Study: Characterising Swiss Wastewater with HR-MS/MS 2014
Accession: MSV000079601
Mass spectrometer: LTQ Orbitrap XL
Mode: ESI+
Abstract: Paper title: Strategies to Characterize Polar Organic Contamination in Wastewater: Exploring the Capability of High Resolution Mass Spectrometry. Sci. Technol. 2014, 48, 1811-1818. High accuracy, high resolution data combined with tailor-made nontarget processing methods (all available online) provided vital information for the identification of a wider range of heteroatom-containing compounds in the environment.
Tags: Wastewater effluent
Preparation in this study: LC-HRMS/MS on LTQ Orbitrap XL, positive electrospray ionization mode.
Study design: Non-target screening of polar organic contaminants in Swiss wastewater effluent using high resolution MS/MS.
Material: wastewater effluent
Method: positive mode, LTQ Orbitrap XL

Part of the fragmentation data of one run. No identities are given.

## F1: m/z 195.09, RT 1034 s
88.9448 28
96.9030 3
132.9797 8
134.9152 11
137.9236 100
149.0479 18
150.9095 5
152.9619 11
162.9409 39
177.0139 58

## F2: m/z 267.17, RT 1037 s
98.9545 15
118.9460 88
133.0451 27
207.0911 19
209.0182 17
211.1188 16
220.8293 16
225.0538 31
235.0482 27
249.0628 100

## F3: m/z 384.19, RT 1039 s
176.8502 10
222.9668 12
240.8827 100
355.0908 7
366.1407 4
367.0887 10

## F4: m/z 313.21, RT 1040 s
187.1240 22
198.8089 30
216.9225 29
232.1644 25
239.1382 29
266.9808 100
271.0094 75
281.2754 25
291.1609 35
295.1500 95

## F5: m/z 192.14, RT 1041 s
115.9704 6
118.9912 15
135.9984 4
155.9972 13
159.9985 7
173.9508 100
174.8554 5

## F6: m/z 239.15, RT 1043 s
78.0722 15
88.0832 19
89.0119 21
110.9602 14
152.9632 25
182.0412 42
193.0889 43
195.0427 30
206.9650 31
221.0494 100

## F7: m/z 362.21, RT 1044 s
164.9759 20
216.0805 24
249.9848 26
256.1647 19
278.1255 20
327.1552 23
333.0757 15
338.8683 15
343.9762 18
344.8830 100

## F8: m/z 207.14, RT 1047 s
88.9995 24
131.9525 9
132.9062 56
137.0129 10
144.9445 40
147.0802 20
151.0229 100
160.9856 11
174.9069 41
188.9813 58

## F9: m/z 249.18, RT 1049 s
173.0156 6
175.0720 11
188.8916 12
191.0419 5
193.1350 7
203.0287 9
204.9915 9
213.0784 4
216.9580 12
230.9809 100

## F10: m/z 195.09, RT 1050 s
88.9286 30
132.9894 12
134.9525 12
137.8790 100
149.0098 15
150.9268 14
152.8919 15
162.8527 30
166.8613 12
176.9620 49

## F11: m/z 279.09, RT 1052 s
148.8879 7
173.0817 3
200.9104 100
204.8436 11
247.0988 18
261.1443 6

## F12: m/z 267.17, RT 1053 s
118.9647 31
132.9892 35
160.9240 26
182.0060 30
211.0804 92
220.9445 82
225.1604 25
234.8940 29
249.1440 100
250.7176 52

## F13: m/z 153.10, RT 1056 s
108.9543 12
110.8756 9
125.0930 18
135.0112 100
135.9074 92
138.0395 6
138.9335 15

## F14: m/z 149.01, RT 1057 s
84.9594 100
121.0282 12
121.0396 3

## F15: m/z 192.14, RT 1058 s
116.0000 5
118.9901 18
149.9106 3
156.0004 14
159.9627 9
173.9816 100
174.9230 3

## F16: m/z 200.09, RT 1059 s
126.0228 32
126.9311 28
154.0821 32
154.8876 57
155.8391 39
157.8735 12
167.8011 45
172.0512 95
182.0475 100
182.9571 28

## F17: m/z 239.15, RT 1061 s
89.1210 15
90.9030 13
132.8292 59
179.0750 13
182.1705 14
195.0528 31
197.0584 23
206.8996 26
221.0422 100
222.9883 12

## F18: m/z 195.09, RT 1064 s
74.9438 4
88.9727 20
125.0102 4
132.8866 26
134.9972 15
137.9349 68
148.9623 10
153.1218 10
167.0051 6
176.9926 100

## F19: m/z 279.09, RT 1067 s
133.0004 7
144.9854 4
148.8372 7
154.8675 3
173.0380 32
200.8931 100
204.9855 11
232.9808 7
247.0913 26
261.0018 18

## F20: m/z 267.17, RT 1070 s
98.9032 26
119.0230 38
142.9433 10
154.9406 35
181.9713 10
211.1005 17
224.9951 15
235.0187 64
248.8485 100
252.0901 31

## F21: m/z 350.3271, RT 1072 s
151.0566 6
209.8017 13
222.8036 100
223.9313 31
237.9219 15
240.8799 8
251.8248 8
287.0729 24
293.0421 6
333.0224 96

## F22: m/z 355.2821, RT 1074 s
209.0459 36
226.7821 53
263.9049 32
270.1493 34
270.9676 31
286.7096 46
309.1332 100
325.7347 50
333.2590 44
337.2408 96

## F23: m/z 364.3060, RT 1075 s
119.0391 6
151.0204 6
164.9871 22
190.0388 10
195.0655 4
223.8370 4
300.0532 6
346.2764 11
347.0017 100
348.2432 4

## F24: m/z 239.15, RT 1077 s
77.9767 15
90.9553 17
132.8943 78
176.9599 32
178.9682 17
181.9295 42
193.0681 32
194.9543 24
207.0562 73
220.9875 100

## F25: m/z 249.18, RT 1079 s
151.0063 4
161.0141 4
175.0093 4
189.0723 9
191.0568 7
193.1824 4
202.8225 11
207.1300 5
216.9470 21
231.0224 100

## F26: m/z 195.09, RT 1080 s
89.0107 25
96.9232 3
110.1458 5
133.0218 10
137.9127 100
148.9838 6
152.9608 12
167.1348 6
176.9826 50

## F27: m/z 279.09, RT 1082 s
132.8746 5
145.0460 8
148.9453 16
173.0215 29
200.9742 100
204.8859 24
232.9353 6
247.0825 17
251.1296 6
261.0023 17

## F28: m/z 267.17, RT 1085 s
132.9546 31
155.0264 33
161.0275 39
182.1757 28
183.0230 44
185.2303 27
197.1595 26
225.0443 61
235.0041 40
249.1502 100

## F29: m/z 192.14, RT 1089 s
97.9862 4
115.9721 5
118.9039 16
156.0993 16
159.8204 13
173.9893 100
174.9290 4

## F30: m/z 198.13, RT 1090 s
124.0613 6
128.1725 8
141.8760 7
150.9637 8
153.0017 7
154.8690 15
170.0750 8
171.1169 5
179.9626 100
180.8036 11

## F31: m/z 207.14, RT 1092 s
88.8779 43
129.0092 16
132.9587 62
144.9196 46
147.0101 14
150.9058 100
161.0148 12
165.0052 12
174.9939 65
189.0518 51

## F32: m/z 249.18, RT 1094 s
175.0098 4
189.1822 5
191.0431 8
193.0182 4
202.9339 13
205.1901 5
207.1635 4
213.1338 3
216.9081 16
231.0457 100

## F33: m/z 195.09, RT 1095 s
88.8776 28
106.9025 9
132.9981 38
137.9863 100
148.8574 26
151.1244 7
153.0733 16
162.8136 85
167.1342 8
176.9765 79

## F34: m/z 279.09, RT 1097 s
130.9816 8
133.0148 15
148.8649 37
172.9730 25
174.8678 12
200.9287 100
204.8327 41
233.0414 11
246.9308 33
261.0973 14

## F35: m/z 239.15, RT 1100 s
89.0669 14
90.8897 9
133.0019 63
164.9205 17
179.0449 10
182.0293 26
195.0667 37
203.0194 9
206.9816 49
220.9755 100

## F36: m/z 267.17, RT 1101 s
190.0446 28
193.1705 24
209.1831 28
211.0514 26
220.9910 100
225.0240 71
234.9874 52
237.0686 28
238.9568 39
249.0342 92

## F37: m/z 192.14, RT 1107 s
118.8856 23
155.9447 15
159.8946 11
174.0258 100
174.9292 3

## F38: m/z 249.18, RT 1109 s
122.9653 3
174.9709 4
189.0209 13
202.9053 10
207.0434 3
216.8362 24
231.0661 100

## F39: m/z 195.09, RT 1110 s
88.9513 21
133.0379 20
135.0196 16
137.9562 100
149.0489 20
151.1378 6
153.0735 16
162.8912 75
167.0186 8
176.9529 69

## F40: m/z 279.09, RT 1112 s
132.9045 7
148.8202 48
173.0409 5
200.8987 100
204.8319 68
223.0148 5
233.0246 14
235.0318 4
246.9083 53
261.0561 8

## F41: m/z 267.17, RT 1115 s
98.9248 22
175.0407 29
201.1994 21
209.1496 23
210.8121 25
220.9919 38
225.1398 28
235.1119 50
237.0303 21
248.9916 100

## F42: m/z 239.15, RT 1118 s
133.0292 58
177.0828 28
182.0673 41
182.9203 21
192.8970 37
195.0267 24
196.9605 31
206.9285 100
208.8696 18
220.9627 99

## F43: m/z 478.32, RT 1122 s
265.7041 35
295.1483 25
331.3263 25
362.7608 30
404.2195 26
420.1935 43
427.4318 23
444.2458 23
449.2974 100
469.2962 56

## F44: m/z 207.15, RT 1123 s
71.9130 8
88.9076 21
132.9008 53
144.9131 28
148.9765 8
150.9289 100
174.8517 49
178.9052 12
188.9636 47
189.7821 9

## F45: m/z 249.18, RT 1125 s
133.0404 4
165.0574 3
175.1944 3
189.1778 9
191.0158 6
203.0030 13
205.0489 5
207.0865 4
216.8068 24
231.0052 100

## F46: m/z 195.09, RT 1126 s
106.9560 5
130.9873 7
132.9863 15
138.0547 64
148.9535 10
150.9535 6
152.0101 5
152.9543 6
162.8103 100
177.0909 65

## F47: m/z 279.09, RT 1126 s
148.8669 51
200.8814 100
204.7608 70
219.0691 5
223.0075 11
232.8685 13
237.1148 4
246.9229 49
251.1926 3
261.1106 10

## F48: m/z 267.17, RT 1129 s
137.0866 22
138.9376 42
164.8716 32
192.9617 33
208.8823 35
211.0845 25
221.0050 29
225.0744 44
234.9455 49
249.2065 100

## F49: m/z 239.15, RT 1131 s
88.8637 29
90.8869 29
132.9778 77
177.1417 25
181.9918 77
192.8352 20
195.1072 23
197.0416 24
206.9064 100
221.1054 99

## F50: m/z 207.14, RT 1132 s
88.9558 33
118.9571 9
128.9487 12
132.9911 56
145.1061 25
150.9379 100
161.0600 22
165.1772 12
174.8560 65
189.0130 44

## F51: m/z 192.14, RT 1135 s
118.8892 15
155.9959 13
159.8861 16
173.9919 100
174.8617 6

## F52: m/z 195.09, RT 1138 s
89.0379 21
110.9175 7
118.8610 8
133.0377 27
135.0516 12
137.9370 100
148.9218 16
152.9417 10
167.1315 6
176.9176 64

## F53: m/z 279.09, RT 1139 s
148.8146 38
200.9330 100
204.8207 64
222.9955 4
232.9323 6
246.9596 44
261.0761 15

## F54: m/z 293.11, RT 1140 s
91.0061 45
132.9897 40
174.9651 45
177.1578 56
189.0072 53
200.9240 51
209.0889 39
223.1373 48
261.0210 67
275.1265 100

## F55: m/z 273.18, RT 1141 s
171.0650 6
174.8122 6
205.0591 10
209.0502 6
213.0826 7
215.1181 14
226.9059 16
241.0193 21
244.9145 7
254.9194 100

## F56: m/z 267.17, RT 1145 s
118.8773 22
138.9013 17
154.9259 37
207.1620 13
210.8317 89
220.8924 24
223.1667 23
234.9354 100
239.0305 11
249.0113 79

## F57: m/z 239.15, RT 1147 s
89.0673 22
132.8818 82
147.1674 9
176.9724 17
179.0362 9
182.0057 41
197.0885 12
206.9996 100
221.1226 92
222.9621 10

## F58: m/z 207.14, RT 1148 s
88.9810 38
132.8960 67
144.9012 25
150.9771 100
160.8946 10
165.0074 11
174.8363 47
179.1494 10
189.0088 49
189.8099 7

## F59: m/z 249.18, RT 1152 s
172.8680 3
189.0623 8
193.0428 6
203.0526 12
205.1747 4
206.9816 5
212.9066 3
216.8440 24
230.9691 100
231.9383 3

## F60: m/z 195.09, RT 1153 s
88.9832 24
133.0205 12
135.0225 16
137.9698 76
138.8932 10
149.0408 19
158.9679 12
165.0609 15
166.9722 15
177.0070 100
